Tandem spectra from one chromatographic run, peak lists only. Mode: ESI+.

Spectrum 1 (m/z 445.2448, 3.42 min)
Main peaks (above 15% of base peak): [155.1205, 198.0764, 304.2055, 445.2446]
Other peaks (below 15%): [110.0731, 113.1085, 125.0267, 199.0764, 217.1351, 245.1517, 260.1842, 296.1607, 442.2130, 443.1496]

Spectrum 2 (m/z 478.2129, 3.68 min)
Main peaks (above 15% of base peak): [99.0920, 162.0232, 203.0491, 248.1763]
Other peaks (below 15%): [100.0233, 116.0166, 127.0875, 144.0115, 157.0437, 204.0520, 205.0473, 249.1778, 329.1269, 478.2117]

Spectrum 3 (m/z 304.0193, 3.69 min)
Main peaks (above 15% of base peak): [136.0228, 138.0934, 141.0117, 180.1030]
Other peaks (below 15%): [109.0650, 113.0159, 120.0837, 121.0892, 126.0944, 143.0086, 169.0084, 181.1048, 232.1201, 304.0221]

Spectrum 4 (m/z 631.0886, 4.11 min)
Main peaks (above 15% of base peak): [152.0265, 169.0064, 198.0323, 384.0809, 386.0979, 387.0997, 388.0964]
Other peaks (below 15%): [170.0372, 171.0033, 200.0289, 216.0850, 385.0873, 416.0544, 434.0615]

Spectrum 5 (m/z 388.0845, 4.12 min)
Main peaks (above 15% of base peak): [202.9963, 248.9823, 249.9851]
Other peaks (below 15%): [92.9861, 120.0815, 123.0428, 139.0056, 159.0051, 169.0097, 171.0052, 204.9937, 217.0101, 250.9769, 255.1195]

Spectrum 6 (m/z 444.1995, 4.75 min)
Main peaks (above 15% of base peak): [263.1398, 264.1430]
Other peaks (below 15%): [238.1080, 239.1394, 258.1616, 267.1353, 398.2058, 411.2162]

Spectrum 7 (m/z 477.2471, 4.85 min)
Main peaks (above 15% of base peak): [123.0432, 123.0825, 137.0566, 145.1023, 151.0768, 171.1179, 180.1041, 199.1122, 255.1161, 293.1362, 297.1541, 321.1782, 399.2155, 477.2433]

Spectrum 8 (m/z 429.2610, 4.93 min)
Main peaks (above 15% of base peak): [429.2621]
Other peaks (below 15%): [123.0421, 123.0807, 139.0758, 168.1014, 195.0968, 209.0780, 210.1177, 244.1458, 249.1231, 250.1299, 301.1917, 398.2074, 427.2449]

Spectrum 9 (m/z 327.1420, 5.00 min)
Main peaks (above 15% of base peak): [267.0661, 268.0731, 271.0604, 283.0595, 285.0768, 295.0610, 299.0563, 313.0715, 314.0788]
Other peaks (below 15%): [123.0805, 239.0700, 296.0677, 297.0751, 300.0590]

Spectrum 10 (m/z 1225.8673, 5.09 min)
Main peaks (above 15% of base peak): [355.2633, 356.2658, 373.2739, 374.2784]
Other peaks (below 15%): [389.2687, 391.2845, 392.2861, 407.2791, 817.5810]

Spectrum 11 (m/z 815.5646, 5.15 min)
Main peaks (above 15% of base peak): [351.2315, 353.2465, 355.2611, 369.2419, 370.2458, 371.2595, 372.2610, 373.2708, 387.2528, 388.2568, 389.2698, 390.2716, 405.2634, 407.2802]

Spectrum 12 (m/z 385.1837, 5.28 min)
Main peaks (above 15% of base peak): [359.0771]
Other peaks (below 15%): [313.0708, 341.0660, 344.0542, 374.1004]

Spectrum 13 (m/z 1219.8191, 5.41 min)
Main peaks (above 15% of base peak): [353.2482, 371.2586, 389.2693, 407.2795, 408.2834]
Other peaks (below 15%): [354.2512, 372.2619, 390.2722, 409.2847]

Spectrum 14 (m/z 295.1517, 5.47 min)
Main peaks (above 15% of base peak): [150.0377]
Other peaks (below 15%): [109.0124, 117.0603, 118.0651, 120.0819, 123.0441, 123.0812, 136.0230, 148.0199, 173.0956, 179.0694, 179.1042, 237.1097, 295.1491]

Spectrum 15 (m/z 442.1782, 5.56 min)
Main peaks (above 15% of base peak): [256.1445, 257.1469, 409.1974, 410.2017, 442.1807]
Other peaks (below 15%): [97.0758, 109.0737, 123.0432, 153.1022, 207.0910, 209.0771, 242.1292, 255.1199, 261.1256]

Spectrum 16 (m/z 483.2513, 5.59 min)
Main peaks (above 15% of base peak): [162.1130]
Other peaks (below 15%): [103.0391, 123.0413, 163.1156, 181.0833, 188.0704, 258.1403, 270.1413, 272.1558, 300.1516, 424.1756]

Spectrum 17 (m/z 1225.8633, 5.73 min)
Main peaks (above 15% of base peak): [355.2632, 373.2734, 374.2762, 817.5788]
Other peaks (below 15%): [356.2668, 391.2837, 799.5681, 818.5817]

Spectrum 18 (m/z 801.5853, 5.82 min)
Main peaks (above 15% of base peak): [89.0600, 133.0870, 355.2643, 356.2667, 373.2716]
Other peaks (below 15%): [102.0681, 124.0805, 137.0578, 146.0932, 177.1132, 181.0822, 197.0789, 209.0790, 374.2780]

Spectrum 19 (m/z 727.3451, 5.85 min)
Main peaks (above 15% of base peak): [180.1020, 207.0916, 423.1681]
Other peaks (below 15%): [181.1052, 192.0809, 208.0951, 235.0976, 305.1866, 357.2778, 377.1521, 379.1508, 405.1573, 424.1730, 425.1642]

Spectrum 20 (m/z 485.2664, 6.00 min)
Main peaks (above 15% of base peak): [162.1130]
Other peaks (below 15%): [113.0596, 123.0438, 123.0805, 163.0738, 163.1144, 181.0828, 209.0791, 237.1096, 255.1217, 279.1562, 324.1599, 413.3060, 426.1892]

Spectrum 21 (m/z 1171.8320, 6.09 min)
Main peaks (above 15% of base peak): [355.2628, 373.2733, 374.2765, 391.2837, 392.2868]
Other peaks (below 15%): [337.2517, 356.2668, 357.2769, 375.2821, 781.5563]

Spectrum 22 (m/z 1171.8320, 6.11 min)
Main peaks (above 15% of base peak): [355.2632, 357.2780, 373.2732, 374.2753, 391.2827, 392.2876]
Other peaks (below 15%): [337.2524, 356.2654, 358.2810, 375.2838, 376.2908, 781.5579]

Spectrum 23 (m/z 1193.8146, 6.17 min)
Main peaks (above 15% of base peak): [413.2658, 414.2698]
Other peaks (below 15%): [803.5391]

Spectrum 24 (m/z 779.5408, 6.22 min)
Main peaks (above 15% of base peak): [309.2575, 325.2532, 337.2519, 353.2462, 355.2621, 356.2665, 371.2567, 372.2605, 373.2725, 374.2778, 389.2681, 391.2836]
Other peaks (below 15%): [310.2607, 392.2872]

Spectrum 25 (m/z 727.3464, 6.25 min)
Main peaks (above 15% of base peak): [180.1022, 207.0918, 377.1527, 405.1583]
Other peaks (below 15%): [181.1061, 192.0821, 208.0946, 235.0982, 305.1837, 378.1533, 379.1514, 406.1597, 407.1558, 423.1668]

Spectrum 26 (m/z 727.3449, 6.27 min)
Main peaks (above 15% of base peak): [180.1024, 207.0919, 377.1510, 405.1575]
Other peaks (below 15%): [123.0420, 181.1062, 208.0956, 235.0971, 337.2344, 341.1674, 378.1534, 406.1614, 407.1569, 423.1675]

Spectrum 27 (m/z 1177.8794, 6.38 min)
Main peaks (above 15% of base peak): [357.2785, 358.2818]
Other peaks (below 15%): [375.2885]

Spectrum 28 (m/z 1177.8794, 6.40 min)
Main peaks (above 15% of base peak): [357.2785, 358.2818]
Other peaks (below 15%): [375.2887]

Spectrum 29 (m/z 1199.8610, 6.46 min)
Main peaks (above 15% of base peak): [415.2812, 416.2843, 807.5699]
Other peaks (below 15%): [417.2868, 433.2917, 808.5741]

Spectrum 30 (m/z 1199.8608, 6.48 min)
Main peaks (above 15% of base peak): [413.2654, 415.2812, 416.2847]
Other peaks (below 15%): [414.2689, 433.2918, 807.5705, 808.5740]

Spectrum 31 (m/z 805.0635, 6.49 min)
Main peaks (above 15% of base peak): [357.2783, 413.2653, 414.2685, 415.2810, 416.2848]
Other peaks (below 15%): [358.2837, 433.2904]

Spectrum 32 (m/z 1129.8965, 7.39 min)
Main peaks (above 15% of base peak): [359.2943, 360.2971]
Other peaks (below 15%): [323.2731, 341.2839]

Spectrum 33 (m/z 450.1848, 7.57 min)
Main peaks (above 15% of base peak): [270.1403, 271.1436, 450.1855]
Other peaks (below 15%): [123.0805, 242.1082, 256.1255, 284.1555, 285.1619, 372.2098]

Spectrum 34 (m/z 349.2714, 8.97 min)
Main peaks (above 15% of base peak): [291.1230, 349.2713]
Other peaks (below 15%): [95.0860, 97.0651, 109.1018, 121.1026, 123.0423, 123.0812, 169.0870, 179.1445, 235.0961, 237.1085, 347.1844, 347.2146]

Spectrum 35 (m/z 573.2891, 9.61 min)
Main peaks (above 15% of base peak): [123.0424, 123.0818, 137.0580, 139.0749, 181.0849, 197.0787, 209.0788, 211.0964, 221.1153, 255.1201, 267.1195, 313.1627, 329.1547, 571.4711]

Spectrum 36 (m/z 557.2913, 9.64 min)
Main peaks (above 15% of base peak): [123.0428, 123.0810, 179.0675, 181.0847, 195.0993, 197.0794, 209.0773, 223.0957, 237.1122, 253.1045, 255.1194, 295.1522, 313.1635, 555.2737]

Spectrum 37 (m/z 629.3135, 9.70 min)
Main peaks (above 15% of base peak): [123.0426, 137.0586, 181.0850, 193.0846, 195.0989, 197.0808, 209.0789, 237.1082, 255.1205, 267.1214, 323.1458, 327.1441, 329.1581, 341.1566]

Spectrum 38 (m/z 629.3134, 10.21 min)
Main peaks (above 15% of base peak): [123.0421, 123.0804, 137.0593, 181.0843, 183.0636, 193.0834, 195.0995, 197.0795, 209.0797, 255.1214, 311.1454, 313.1637, 325.1592, 329.1573]

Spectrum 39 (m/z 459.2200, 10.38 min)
Main peaks (above 15% of base peak): [97.0660, 111.0807, 121.1014, 123.0423, 123.0816, 137.0576, 137.0961, 139.0751, 169.0863, 181.0844, 183.0637, 193.0847, 195.1014, 255.1211]

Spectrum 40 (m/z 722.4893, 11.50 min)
Main peaks (above 15% of base peak): [495.2663, 496.2701, 551.3286, 552.3307, 607.3907, 608.3929, 663.4523, 664.4550, 685.4345]
Other peaks (below 15%): [439.2038, 440.2066, 553.3348, 609.3966, 665.4596]

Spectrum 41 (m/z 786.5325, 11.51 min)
Main peaks (above 15% of base peak): [124.0878, 495.2656, 551.3285, 552.3297, 607.3907, 608.3942, 663.4518]
Other peaks (below 15%): [123.0428, 123.0809, 125.0903, 195.1001, 439.2069, 496.2728, 664.4536]

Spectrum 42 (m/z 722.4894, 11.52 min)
Main peaks (above 15% of base peak): [439.2037, 495.2658, 496.2695, 551.3278, 552.3313, 607.3903, 608.3945, 663.4531, 664.4575, 685.4360]
Other peaks (below 15%): [553.3329, 609.3941, 665.4600, 686.4385]

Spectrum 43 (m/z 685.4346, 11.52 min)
Main peaks (above 15% of base peak): [685.4357]
Other peaks (below 15%): [99.0443, 123.0423, 123.0815, 181.0832, 197.0798, 209.0812, 255.1216, 267.1214, 325.1636, 329.1584, 341.1580, 369.1908, 387.1950]

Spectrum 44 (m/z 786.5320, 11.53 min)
Main peaks (above 15% of base peak): [124.0877, 495.2666, 551.3285, 607.3912, 608.3932, 663.4526]
Other peaks (below 15%): [125.0900, 439.2012, 496.2700, 552.3325, 664.4575]

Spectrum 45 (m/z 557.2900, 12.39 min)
Main peaks (above 15% of base peak): [123.0423, 137.0574, 179.0679, 181.0848, 195.0999, 197.0808, 209.0804, 237.1099, 255.1211, 295.1504, 311.1472, 313.1624, 555.3086, 557.2943]

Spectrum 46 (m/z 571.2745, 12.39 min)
Main peaks (above 15% of base peak): [123.0419, 137.0591, 181.0848, 193.0848, 195.1000, 197.0799, 209.0791, 237.1115, 255.1212, 267.1212, 295.1516, 309.1682, 313.1609, 329.1567]

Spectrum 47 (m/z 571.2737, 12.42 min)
Main peaks (above 15% of base peak): [123.0431, 137.0576, 179.0668, 181.0847, 183.0634, 195.1015, 197.0801, 209.0806, 223.0973, 235.1322, 255.1215, 267.1188, 313.1631, 329.1570]

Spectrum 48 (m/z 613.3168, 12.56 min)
Main peaks (above 15% of base peak): [123.0429, 137.0591, 181.0847, 193.0843, 195.0996, 209.0782, 237.1104, 255.1212, 295.1518, 307.1534, 311.1495, 313.1616, 329.1580, 341.1593]

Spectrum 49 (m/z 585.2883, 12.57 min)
Main peaks (above 15% of base peak): [123.0427, 137.0576, 181.0842, 195.1008, 197.0800, 209.0789, 223.0963, 255.1198, 279.1209, 295.1503, 325.1620, 329.1590, 341.1547, 585.2842]

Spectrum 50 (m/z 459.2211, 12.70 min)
Main peaks (above 15% of base peak): [123.0425, 137.0584, 138.0661, 165.0542, 179.0689, 181.0833, 183.0648, 195.0988, 197.0795, 209.0791, 237.1121, 255.1217, 267.1202, 269.1384]

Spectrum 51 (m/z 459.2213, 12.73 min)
Main peaks (above 15% of base peak): [123.0429, 137.0591, 179.0681, 181.0851, 183.0642, 195.0999, 197.0799, 209.0800, 237.1116, 237.1474, 255.1215, 269.1365, 325.1667, 329.1592]

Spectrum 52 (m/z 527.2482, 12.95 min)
Main peaks (above 15% of base peak): [123.0429, 163.0737, 181.0842, 193.0834, 195.1004, 197.0799, 209.0795, 223.0960, 235.1338, 237.1123, 255.1199, 267.1209, 295.1521, 525.2652]

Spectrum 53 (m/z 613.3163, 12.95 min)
Main peaks (above 15% of base peak): [123.0428, 137.0584, 181.0846, 195.0993, 197.0800, 209.0791, 237.1108, 253.1061, 255.1216, 293.1362, 311.1457, 313.1635, 329.1585, 341.1598]

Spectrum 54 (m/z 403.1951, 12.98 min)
Main peaks (above 15% of base peak): [123.0434, 137.0590, 139.0756, 181.0843, 183.0638, 197.0792, 211.0958, 255.1225, 271.1140, 329.1626, 347.2595, 401.3009, 403.1932]
Other peaks (below 15%): [165.0530]

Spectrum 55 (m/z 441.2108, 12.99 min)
Main peaks (above 15% of base peak): [121.0632, 123.0427, 137.0578, 177.0901, 179.0681, 181.0840, 183.0639, 197.0798, 209.0788, 223.0956, 235.1315, 237.1101, 251.1254, 255.1227]

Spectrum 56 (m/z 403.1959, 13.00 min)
Main peaks (above 15% of base peak): [123.0422, 137.0584, 138.0677, 181.0835, 183.0650, 197.0800, 198.0819, 255.1221, 256.1249, 269.1376, 329.1570, 347.2588]
Other peaks (below 15%): [211.0976, 401.2230]

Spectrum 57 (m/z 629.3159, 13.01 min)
Main peaks (above 15% of base peak): [123.0429, 137.0583, 181.0850, 195.1011, 197.0806, 209.0807, 223.0952, 237.1115, 255.1207, 311.1473, 313.1629, 323.1454, 325.1632, 329.1578]

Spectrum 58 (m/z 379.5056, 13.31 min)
Main peaks (above 15% of base peak): [74.9342, 115.9602, 213.0216, 373.9615]
Other peaks (below 15%): [123.0834, 133.9726, 136.0461, 156.8892, 172.9928, 243.9355, 246.9235, 247.9280, 311.9512, 353.9612]

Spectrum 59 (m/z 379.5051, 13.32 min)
Main peaks (above 15% of base peak): [115.9602]
Other peaks (below 15%): [72.9381, 74.9340, 113.9662, 116.9641, 123.0811, 133.9719, 139.0092, 186.9724, 204.8912, 213.0208, 229.9223, 247.9292, 313.9442]

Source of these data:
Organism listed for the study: Homo sapiens
MS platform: maXis
Study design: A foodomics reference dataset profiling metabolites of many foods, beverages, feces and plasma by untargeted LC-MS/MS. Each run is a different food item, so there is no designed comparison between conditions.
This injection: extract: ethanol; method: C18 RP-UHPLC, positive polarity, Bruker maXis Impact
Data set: CIAO C18-LC-MS/MS Positive Polarity
